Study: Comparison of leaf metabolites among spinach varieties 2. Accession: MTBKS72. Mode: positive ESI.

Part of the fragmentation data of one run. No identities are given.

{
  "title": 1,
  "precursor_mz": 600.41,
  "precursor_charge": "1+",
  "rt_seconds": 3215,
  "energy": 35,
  "mz_array": [581.40, 582.38, 507.35, 221.18, 508.47, 419.36, 391.25, 543.32, 247.18, 420.45, 431.42, 365.30, 223.27, 377.30, 525.38, 222.24, 563.39, 299.31, 209.10, 287.30, 544.42, 211.16, 375.13, 235.11, 181.22, 392.21, 541.44, 207.23, 233.24, 261.22, 387.44, 249.19, 321.33, 373.48, 195.24, 564.44],
  "intensity_array": [100, 75, 64, 59, 46, 28, 20, 18, 17, 16, 16, 15, 14, 14, 13, 13, 13, 12, 12, 12, 12, 11, 11, 11, 10, 10, 10, 10, 10, 9, 9, 9, 9, 9, 9, 9]
}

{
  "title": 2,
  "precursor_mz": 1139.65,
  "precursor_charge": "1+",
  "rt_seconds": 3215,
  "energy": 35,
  "mz_array": [1081.55, 1121.61, 1010.70, 1053.54, 1111.62],
  "intensity_array": [100, 39, 3, 3, 2]
}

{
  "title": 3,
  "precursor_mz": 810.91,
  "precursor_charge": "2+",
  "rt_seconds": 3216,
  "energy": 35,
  "mz_array": [736.33, 737.05, 680.09, 1164.57, 666.05, 722.72, 788.64, 787.88, 1165.54, 1065.51, 793.19, 1221.58, 727.83, 680.99, 1066.56, 802.04, 308.22, 1222.55, 994.47, 793.97, 801.31, 723.58, 1166.60, 780.10, 538.36, 667.00, 1223.47, 456.21, 439.29, 671.11, 657.39],
  "intensity_array": [100, 79, 74, 26, 19, 19, 14, 14, 14, 14, 13, 10, 9, 7, 6, 5, 4, 4, 4, 4, 3, 3, 3, 3, 3, 3, 2, 2, 2, 2, 2]
}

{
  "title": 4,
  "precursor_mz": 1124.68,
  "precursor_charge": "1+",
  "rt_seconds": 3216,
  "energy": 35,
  "mz_array": [1066.62, 1065.66, 1106.70, 1105.66, 995.65, 994.67, 1096.73, 1038.74, 1095.70, 1037.65, 1067.68, 863.61],
  "intensity_array": [100, 75, 24, 17, 7, 6, 4, 3, 3, 3, 3, 2]
}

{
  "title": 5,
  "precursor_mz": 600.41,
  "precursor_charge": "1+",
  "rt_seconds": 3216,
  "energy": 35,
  "mz_array": [582.34, 581.39, 508.46, 221.19, 507.35, 419.34, 391.35, 222.25, 392.27, 377.32, 299.39, 223.31, 431.26, 209.20, 207.25, 420.38, 544.39, 251.23, 281.31, 432.43, 313.38, 543.40, 365.38, 541.49, 247.23, 233.22, 378.32, 375.43, 203.21, 564.34, 366.46, 563.42, 506.64, 287.27, 387.42, 277.32],
  "intensity_array": [100, 78, 75, 69, 61, 34, 29, 19, 19, 18, 17, 17, 16, 16, 16, 14, 14, 13, 13, 12, 12, 12, 12, 12, 12, 11, 11, 10, 10, 10, 10, 10, 10, 10, 9, 9]
}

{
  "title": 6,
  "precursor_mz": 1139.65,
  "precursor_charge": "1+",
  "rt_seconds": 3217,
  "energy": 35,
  "mz_array": [1081.60, 1121.64, 1010.58, 1111.67, 1053.69, 1082.50],
  "intensity_array": [100, 39, 4, 3, 3, 3]
}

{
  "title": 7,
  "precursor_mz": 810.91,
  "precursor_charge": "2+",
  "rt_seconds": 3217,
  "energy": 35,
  "mz_array": [736.34, 737.03, 680.09, 788.07, 1164.52, 722.60, 666.11, 793.59, 1165.54, 1065.49, 1221.60, 680.95, 728.19, 994.41, 1222.67, 801.61, 802.23, 723.55, 792.95, 308.26, 788.85, 727.47, 1066.48, 538.40, 667.05, 995.52, 439.01, 555.37, 1166.53, 421.28, 609.29],
  "intensity_array": [100, 100, 75, 33, 29, 20, 20, 18, 16, 15, 12, 11, 8, 7, 6, 6, 6, 5, 4, 4, 4, 4, 4, 3, 3, 3, 3, 3, 3, 3, 2]
}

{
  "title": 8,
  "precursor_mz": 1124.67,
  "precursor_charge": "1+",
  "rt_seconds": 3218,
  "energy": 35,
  "mz_array": [1066.68, 1065.87, 1106.66, 1105.76, 995.62, 1096.63, 1038.69, 994.63, 864.69],
  "intensity_array": [100, 45, 29, 9, 8, 4, 4, 4, 3]
}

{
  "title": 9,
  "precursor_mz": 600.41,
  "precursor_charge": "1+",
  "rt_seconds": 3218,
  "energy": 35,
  "mz_array": [581.46, 507.44, 508.39, 582.40, 221.25, 419.23, 391.16, 377.40, 431.38, 543.25, 209.15, 544.37, 299.28, 222.22, 273.30, 207.24, 441.39, 365.36, 387.39, 432.50, 313.35, 563.45, 420.43, 520.23, 197.15, 247.19, 223.28, 249.36, 203.22, 392.39, 343.31, 281.27, 181.28, 261.16, 193.00, 289.31],
  "intensity_array": [100, 62, 62, 50, 45, 23, 19, 18, 15, 14, 14, 13, 12, 12, 11, 11, 11, 11, 10, 10, 9, 9, 9, 9, 9, 8, 8, 8, 8, 8, 8, 8, 7, 7, 7, 7]
}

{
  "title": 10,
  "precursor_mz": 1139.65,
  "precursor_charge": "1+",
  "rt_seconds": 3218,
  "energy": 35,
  "mz_array": [1081.56, 1121.58, 1010.59, 1111.63, 1053.61],
  "intensity_array": [100, 38, 4, 3, 2]
}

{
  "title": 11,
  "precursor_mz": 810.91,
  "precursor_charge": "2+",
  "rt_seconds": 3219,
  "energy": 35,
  "mz_array": [736.57, 679.83, 680.53, 1164.53, 666.10, 787.92, 737.44, 793.63, 722.47, 1165.50, 1065.49, 788.71, 1221.59, 727.72, 723.20, 1222.56, 994.41, 792.73, 801.74, 1066.57, 308.22, 538.29, 439.07],
  "intensity_array": [100, 36, 24, 17, 14, 13, 12, 9, 9, 8, 8, 8, 8, 5, 5, 4, 4, 3, 3, 3, 3, 2, 2]
}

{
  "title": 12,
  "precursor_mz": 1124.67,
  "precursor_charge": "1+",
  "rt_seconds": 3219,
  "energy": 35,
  "mz_array": [1065.69, 1066.64, 1106.67, 1105.66, 994.58, 995.61, 1038.70, 1096.67, 1037.69, 1095.63, 863.54, 1062.62],
  "intensity_array": [100, 97, 28, 22, 9, 6, 4, 4, 3, 3, 2, 2]
}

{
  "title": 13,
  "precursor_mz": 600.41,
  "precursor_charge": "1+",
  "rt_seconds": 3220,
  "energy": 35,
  "mz_array": [581.41, 508.44, 507.33, 582.40, 221.05, 391.24, 419.27, 387.34, 377.29, 287.21, 352.45, 564.48, 378.35, 222.18, 563.49, 299.18, 207.23, 420.36, 233.15, 431.28, 223.28, 541.45, 364.28, 237.19, 392.31, 432.41, 542.61, 181.20, 249.23, 247.21, 251.30, 525.39, 209.23, 544.35, 225.26, 235.36],
  "intensity_array": [100, 100, 87, 63, 51, 28, 23, 20, 18, 17, 16, 15, 15, 15, 14, 13, 13, 12, 11, 11, 11, 11, 11, 11, 10, 10, 10, 10, 10, 10, 9, 9, 9, 8, 8, 8]
}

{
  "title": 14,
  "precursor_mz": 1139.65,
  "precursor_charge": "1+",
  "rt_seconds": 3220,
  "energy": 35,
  "mz_array": [1081.55, 1121.60, 1010.56, 1053.57, 1111.60, 1082.61],
  "intensity_array": [100, 39, 3, 3, 3, 2]
}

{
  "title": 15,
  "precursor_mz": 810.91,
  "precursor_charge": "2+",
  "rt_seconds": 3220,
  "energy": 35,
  "mz_array": [736.27, 737.06, 680.06, 788.24, 1164.52, 722.55, 666.10, 1165.57, 1221.65, 1065.60, 793.56, 994.50, 680.92, 1222.66, 1066.56, 727.38, 789.05, 801.59, 792.82, 671.34, 538.33, 439.12, 995.49, 728.20, 672.18, 666.91, 723.57, 308.23, 555.42, 681.93, 583.00, 609.43, 456.29, 691.21, 421.33, 1166.49],
  "intensity_array": [100, 85, 78, 35, 31, 23, 21, 13, 11, 10, 10, 9, 9, 7, 7, 6, 5, 5, 5, 4, 4, 4, 4, 3, 3, 3, 3, 3, 3, 3, 3, 3, 3, 2, 2, 2]
}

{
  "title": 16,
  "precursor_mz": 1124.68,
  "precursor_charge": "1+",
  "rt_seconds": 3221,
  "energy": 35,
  "mz_array": [1066.64, 1065.70, 1106.69, 1105.78, 995.63, 1038.63, 1096.78, 994.58, 1095.64, 863.50],
  "intensity_array": [100, 69, 24, 19, 8, 4, 4, 4, 3, 2]
}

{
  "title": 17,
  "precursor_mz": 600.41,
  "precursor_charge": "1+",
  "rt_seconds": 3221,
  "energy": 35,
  "mz_array": [508.46, 582.39, 507.46, 581.38, 221.21, 299.27, 222.28, 285.30, 520.40, 377.17, 209.22, 235.42, 391.26, 544.33, 364.50, 374.79, 210.24, 351.60, 300.28, 378.38, 432.35, 402.24, 392.38, 197.41, 365.38, 207.14, 237.23, 359.41, 282.24, 189.14, 564.40, 415.28, 279.28, 286.35, 526.43, 431.19],
  "intensity_array": [100, 74, 70, 45, 36, 20, 16, 14, 13, 13, 12, 10, 10, 10, 10, 9, 9, 9, 9, 8, 8, 7, 7, 7, 7, 7, 7, 7, 7, 7, 7, 7, 7, 7, 7, 7]
}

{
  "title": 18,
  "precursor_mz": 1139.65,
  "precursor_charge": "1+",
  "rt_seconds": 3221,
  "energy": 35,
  "mz_array": [1081.62, 1121.61, 1010.54, 1111.60, 1053.60, 1082.53],
  "intensity_array": [100, 38, 3, 3, 3, 3]
}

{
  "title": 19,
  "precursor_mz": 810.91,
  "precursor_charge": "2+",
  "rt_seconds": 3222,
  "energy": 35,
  "mz_array": [736.39, 737.02, 680.11, 1164.58, 666.11, 722.65, 788.64, 787.89, 1165.58, 1065.43, 1221.56, 793.29, 727.72, 680.99, 1222.78, 794.09, 801.69, 1066.44, 1166.61, 439.08, 308.36, 994.50, 456.39, 538.29, 780.73, 713.79, 995.54, 723.59, 658.13, 1358.68, 407.28],
  "intensity_array": [100, 79, 76, 26, 23, 21, 18, 16, 14, 12, 12, 11, 10, 9, 7, 6, 5, 5, 4, 4, 4, 4, 3, 3, 3, 3, 2, 2, 2, 2, 2]
}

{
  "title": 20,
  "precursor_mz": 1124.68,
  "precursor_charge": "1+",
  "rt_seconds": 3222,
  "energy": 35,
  "mz_array": [1066.64, 1065.61, 1106.68, 1105.71, 995.65, 994.57, 1096.63, 1038.64, 1037.64, 1095.64, 863.52],
  "intensity_array": [100, 63, 26, 14, 6, 5, 4, 4, 3, 2, 2]
}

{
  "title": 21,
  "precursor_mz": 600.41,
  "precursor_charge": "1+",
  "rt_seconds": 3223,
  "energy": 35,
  "mz_array": [507.39, 581.36, 508.44, 582.42, 221.18, 377.39, 563.42, 419.28, 391.35, 365.34, 207.15, 209.26, 311.17, 259.42, 441.34, 564.50, 359.31, 364.39, 203.19, 235.33, 299.34, 233.29, 281.33, 493.39, 223.29, 373.31, 247.21, 222.25, 303.39, 287.29, 392.28, 261.22, 543.31, 415.36, 401.35, 387.34],
  "intensity_array": [100, 97, 64, 53, 35, 17, 17, 15, 14, 13, 13, 10, 10, 9, 9, 8, 8, 8, 8, 7, 7, 7, 7, 7, 7, 7, 7, 6, 6, 6, 6, 6, 6, 6, 6, 5]
}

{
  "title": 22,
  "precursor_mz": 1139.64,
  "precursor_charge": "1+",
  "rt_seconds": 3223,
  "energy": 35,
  "mz_array": [1081.62, 1121.60, 1010.70, 1111.59, 1053.59, 1082.56],
  "intensity_array": [100, 39, 4, 4, 3, 2]
}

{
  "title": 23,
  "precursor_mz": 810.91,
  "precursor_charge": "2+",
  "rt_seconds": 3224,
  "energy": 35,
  "mz_array": [736.59, 679.87, 788.14, 680.50, 1164.59, 722.59, 666.08, 737.44, 1165.60, 1065.54, 1221.59, 793.64, 727.67, 801.84, 1222.66, 1066.57, 994.48, 792.86, 1166.63, 789.17, 728.53, 995.54, 308.19],
  "intensity_array": [100, 33, 20, 20, 19, 13, 13, 12, 10, 8, 8, 7, 5, 5, 4, 4, 4, 3, 3, 3, 3, 3, 3]
}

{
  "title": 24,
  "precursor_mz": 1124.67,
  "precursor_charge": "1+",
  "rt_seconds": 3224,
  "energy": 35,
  "mz_array": [1065.64, 1066.65, 1105.63, 1106.67, 994.65, 995.74, 1038.64, 1037.65, 1095.69, 1096.70, 863.53],
  "intensity_array": [100, 88, 24, 22, 8, 6, 5, 4, 4, 3, 2]
}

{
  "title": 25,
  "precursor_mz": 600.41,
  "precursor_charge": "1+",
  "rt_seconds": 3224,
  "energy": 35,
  "mz_array": [508.48, 582.40, 507.40, 581.40, 221.10, 377.39, 564.52, 359.44, 222.23, 365.05, 563.52, 247.35, 181.28, 419.31, 203.18, 442.50, 207.20, 281.17, 282.22, 378.30, 520.45, 361.42, 233.19, 237.30, 420.42, 209.16, 392.44, 235.25, 300.36, 375.35, 490.45, 307.44, 479.27, 391.47, 526.39, 287.36],
  "intensity_array": [100, 68, 57, 54, 33, 15, 12, 10, 10, 9, 9, 9, 8, 8, 8, 8, 8, 7, 7, 7, 7, 7, 6, 6, 6, 6, 6, 6, 6, 6, 6, 6, 6, 5, 5, 5]
}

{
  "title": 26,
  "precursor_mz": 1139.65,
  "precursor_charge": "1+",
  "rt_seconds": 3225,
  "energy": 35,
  "mz_array": [1081.59, 1121.62, 1082.66, 1010.65, 1111.66, 1053.69],
  "intensity_array": [100, 39, 3, 3, 3, 3]
}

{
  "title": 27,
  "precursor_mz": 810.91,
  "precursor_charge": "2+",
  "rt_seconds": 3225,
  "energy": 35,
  "mz_array": [736.60, 679.87, 680.53, 1164.51, 666.10, 787.83, 1165.50, 1065.52, 722.35, 737.45, 1221.55, 788.44, 723.06, 793.59, 1222.57, 727.71, 801.63, 1066.48, 994.54, 792.95, 308.34, 671.31],
  "intensity_array": [100, 29, 25, 18, 14, 10, 9, 8, 8, 8, 8, 7, 7, 7, 5, 5, 5, 4, 4, 3, 3, 2]
}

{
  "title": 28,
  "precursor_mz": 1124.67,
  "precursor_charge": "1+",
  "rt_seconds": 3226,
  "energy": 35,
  "mz_array": [1066.70, 1065.79, 1106.78, 1105.75, 995.75, 994.66, 1096.74, 1038.77, 864.64, 1037.78],
  "intensity_array": [100, 53, 27, 10, 6, 5, 4, 3, 2, 2]
}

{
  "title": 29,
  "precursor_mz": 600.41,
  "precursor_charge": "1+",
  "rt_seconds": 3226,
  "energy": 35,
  "mz_array": [508.36, 582.39, 507.35, 581.41, 221.15, 564.45, 222.16, 207.23, 209.26, 391.37, 392.34, 274.36, 359.28, 299.34, 365.30, 420.44, 233.23, 563.42, 195.30, 377.41, 287.22, 419.40, 203.17, 235.22, 364.28, 374.33, 520.38, 378.35, 237.24, 543.32, 431.32, 352.27, 395.35, 224.32, 494.44, 402.44],
  "intensity_array": [100, 82, 57, 51, 25, 17, 11, 10, 10, 9, 9, 8, 8, 7, 7, 7, 7, 7, 6, 6, 6, 6, 6, 6, 6, 6, 5, 5, 5, 5, 5, 5, 5, 5, 5, 5]
}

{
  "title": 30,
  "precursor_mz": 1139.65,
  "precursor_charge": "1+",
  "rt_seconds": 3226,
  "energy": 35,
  "mz_array": [1081.57, 1121.61, 1010.51, 1053.63, 1111.52],
  "intensity_array": [100, 37, 4, 3, 2]
}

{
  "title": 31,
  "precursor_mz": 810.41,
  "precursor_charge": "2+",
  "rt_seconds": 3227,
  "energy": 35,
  "mz_array": [736.56, 679.99, 787.99, 1164.56, 722.62, 737.44, 1165.58, 793.61, 666.62, 1065.46, 1221.48, 665.88, 994.62, 727.69, 680.93, 788.90, 1222.55, 1066.46, 802.11, 792.95, 1166.59, 728.55, 456.38, 308.27, 626.37, 538.39],
  "intensity_array": [100, 61, 20, 20, 16, 13, 12, 10, 10, 8, 7, 7, 7, 7, 6, 6, 5, 5, 4, 4, 3, 3, 3, 2, 2, 2]
}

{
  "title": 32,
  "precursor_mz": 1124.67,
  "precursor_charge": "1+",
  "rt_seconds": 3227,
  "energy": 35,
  "mz_array": [1066.67, 1065.83, 1106.67, 1105.67, 995.69, 994.64, 1038.61, 1096.79, 1067.68, 864.60],
  "intensity_array": [100, 72, 32, 11, 9, 4, 4, 4, 3, 2]
}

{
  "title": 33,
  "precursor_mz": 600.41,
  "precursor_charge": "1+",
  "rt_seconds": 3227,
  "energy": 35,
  "mz_array": [508.33, 582.43, 507.34, 581.53, 221.11, 377.42, 281.22, 564.40, 209.26, 365.27, 391.30, 544.38, 563.29, 208.48, 420.41, 287.33, 237.29, 203.17, 418.40, 313.26, 223.33, 233.28, 352.22, 392.43, 299.37, 207.18, 222.36, 431.45, 300.29, 494.58, 195.30, 419.36, 273.31, 415.38, 181.19, 388.11],
  "intensity_array": [100, 72, 68, 66, 34, 12, 11, 11, 11, 10, 10, 9, 9, 9, 8, 8, 8, 8, 8, 8, 7, 7, 7, 7, 7, 7, 7, 7, 7, 6, 6, 6, 6, 6, 6, 5]
}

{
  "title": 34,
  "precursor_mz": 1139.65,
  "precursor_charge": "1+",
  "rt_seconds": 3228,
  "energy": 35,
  "mz_array": [1081.66, 1121.66, 1010.65, 1111.67, 1053.63],
  "intensity_array": [100, 37, 4, 3, 3]
}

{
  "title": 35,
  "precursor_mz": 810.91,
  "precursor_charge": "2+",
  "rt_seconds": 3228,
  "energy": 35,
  "mz_array": [736.34, 680.12, 737.00, 1164.57, 666.05, 1165.53, 787.89, 788.61, 722.64, 1065.54, 793.15, 1221.55, 680.99, 801.71, 994.51, 727.63, 1222.55, 793.90, 308.28, 1066.57, 728.42, 995.52, 723.45, 1166.58, 609.29, 439.26, 714.71, 456.29, 538.28, 671.19, 509.40, 780.41, 1358.66, 555.32, 666.89, 1136.54],
  "intensity_array": [100, 87, 83, 28, 22, 21, 19, 18, 17, 16, 14, 10, 8, 8, 8, 8, 8, 7, 6, 5, 4, 4, 4, 3, 3, 3, 3, 3, 3, 3, 3, 2, 2, 2, 2, 2]
}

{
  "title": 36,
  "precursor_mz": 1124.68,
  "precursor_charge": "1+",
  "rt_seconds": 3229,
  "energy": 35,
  "mz_array": [1066.63, 1065.63, 1106.67, 1105.67, 995.61, 994.61, 1038.67, 1096.74, 1037.81, 1095.60],
  "intensity_array": [100, 73, 25, 16, 6, 6, 4, 4, 3, 3]
}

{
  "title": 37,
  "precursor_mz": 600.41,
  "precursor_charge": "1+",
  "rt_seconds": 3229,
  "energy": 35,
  "mz_array": [581.39, 507.33, 582.42, 508.38, 221.16, 563.39, 377.41, 391.40, 419.28, 365.38, 209.26, 181.13, 564.51, 281.33, 299.36, 207.24, 235.25, 222.12, 287.30, 233.22, 359.31, 247.22, 364.34, 223.25, 431.31, 420.35, 413.27, 389.11, 313.37, 543.37, 493.32, 273.28, 401.31, 249.24, 179.26, 378.38],
  "intensity_array": [100, 99, 68, 66, 37, 16, 13, 13, 11, 11, 10, 9, 9, 9, 9, 9, 9, 8, 8, 8, 7, 7, 7, 7, 7, 6, 6, 6, 6, 6, 6, 6, 6, 6, 6, 6]
}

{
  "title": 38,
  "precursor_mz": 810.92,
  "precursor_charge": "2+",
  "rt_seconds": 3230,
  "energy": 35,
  "mz_array": [736.59, 680.48, 679.83, 788.20, 1164.53, 666.04, 1165.53, 737.50, 1221.55, 793.20, 722.46, 1065.47, 793.81, 1222.56, 994.38, 723.15, 1066.42, 308.25, 667.02, 728.15, 1166.66, 801.90],
  "intensity_array": [100, 27, 24, 19, 14, 13, 9, 8, 7, 7, 6, 6, 5, 4, 4, 4, 3, 3, 3, 2, 2, 2]
}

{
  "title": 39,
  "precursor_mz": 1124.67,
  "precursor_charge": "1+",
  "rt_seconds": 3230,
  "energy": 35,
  "mz_array": [1066.64, 1065.65, 1106.69, 1105.71, 995.62, 994.58, 1096.67, 1038.65, 864.64, 1095.68],
  "intensity_array": [100, 60, 28, 13, 7, 5, 4, 4, 2, 2]
}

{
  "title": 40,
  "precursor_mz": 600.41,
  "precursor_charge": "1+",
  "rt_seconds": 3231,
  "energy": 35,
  "mz_array": [582.32, 508.43, 581.41, 507.38, 221.22, 391.34, 365.31, 419.33, 563.37, 233.18, 222.16, 377.32, 420.52, 247.23, 209.19, 223.22, 352.14, 543.57, 299.40, 364.39, 564.52, 281.26, 277.30, 373.24, 359.36, 251.30, 259.32, 237.31, 207.22, 490.41, 431.25, 211.21, 401.40, 378.25, 203.18, 406.23],
  "intensity_array": [100, 77, 77, 76, 32, 18, 15, 15, 12, 12, 12, 12, 12, 12, 12, 11, 10, 9, 9, 9, 9, 8, 8, 8, 8, 8, 7, 7, 7, 7, 7, 7, 7, 7, 7, 7]
}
